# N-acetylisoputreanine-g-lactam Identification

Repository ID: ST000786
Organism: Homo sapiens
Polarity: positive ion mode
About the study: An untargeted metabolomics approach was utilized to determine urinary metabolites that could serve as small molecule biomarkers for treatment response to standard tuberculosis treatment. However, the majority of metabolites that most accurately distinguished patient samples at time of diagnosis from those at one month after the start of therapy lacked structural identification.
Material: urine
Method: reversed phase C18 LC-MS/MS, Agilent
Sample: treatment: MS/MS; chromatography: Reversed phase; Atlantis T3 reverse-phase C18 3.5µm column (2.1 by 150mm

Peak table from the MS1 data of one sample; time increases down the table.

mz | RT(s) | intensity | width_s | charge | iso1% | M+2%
102.108 | 927 | 3.2e3 | 23 | - | - | -
210.968 | 952 | 4.4e3 | 6 | - | - | -
102.108 | 967 | 3.2e3 | 37 | - | - | -
101.061 | 977 | 3.2e3 | 286 | - | - | -
205.193 | 979 | 5.1e3 | 428 | - | - | -
134.100 | 979 | 3.1e3 | 58 | - | - | -
115.073 | 981 | 5.5e3 | 234 | - | - | -
136.055 | 991 | 3.2e3 | 29 | - | - | -
143.057 | 1007 | 3.2e3 | 27 | - | - | -
136.056 | 1008 | 3.2e3 | 16 | - | - | -
205.028 | 1015 | 4.4e3 | 373 | - | - | -
102.108 | 1038 | 3.5e3 | 68 | - | - | -
102.111 | 1072 | 3.6e3 | 30 | - | - | -
145.053 | 1074 | 3.2e3 | 28 | - | - | -
115.072 | 1083 | 4.9e3 | 19 | - | - | -
195.125 | 1095 | 2.3e4 | 21 | 1 | 11 | -
217.108 | 1095 | 7.4e3 | 23 | - | - | -
294.231 | 1095 | 3.7e3 | 23 | - | - | -
145.045 | 1106 | 3.2e3 | 13 | - | - | -
159.067 | 1125 | 3.3e3 | 169 | - | - | -
86.062 | 1131 | 4.6e3 | 22 | - | - | -
128.075 | 1133 | 9.1e3 | 8 | - | - | -
128.111 | 1134 | 6.8e3 | 316 | - | - | -
185.131 | 1138 | 2.2e5 | 10 | 1 | 10 | -
207.113 | 1138 | 8.3e4 | 10 | 1 | 10 | -
284.237 | 1138 | 2.8e4 | 10 | 1 | 19 | -
126.093 | 1138 | 1.7e4 | 10 | - | - | -
143.118 | 1138 | 6.9e3 | 11 | - | - | -
391.239 | 1138 | 5.9e3 | 7 | - | - | -
125.108 | 1138 | 5.1e3 | 13 | - | - | -
130.160 | 1141 | 6.0e3 | 10 | - | - | -
102.108 | 1150 | 3.7e3 | 59 | - | - | -
102.109 | 1158 | 3.4e3 | 11 | - | - | -
139.051 | 1160 | 3.4e3 | 62 | - | - | -
125.042 | 1164 | 4.7e3 | 5 | - | - | -
136.056 | 1165 | 3.3e3 | 5 | - | - | -
128.111 | 1169 | 6.5e3 | 205 | - | - | -
102.109 | 1176 | 3.9e3 | 5 | - | - | -
144.994 | 1183 | 4.5e3 | 299 | - | - | -
135.103 | 1185 | 4.0e3 | 11 | - | - | -
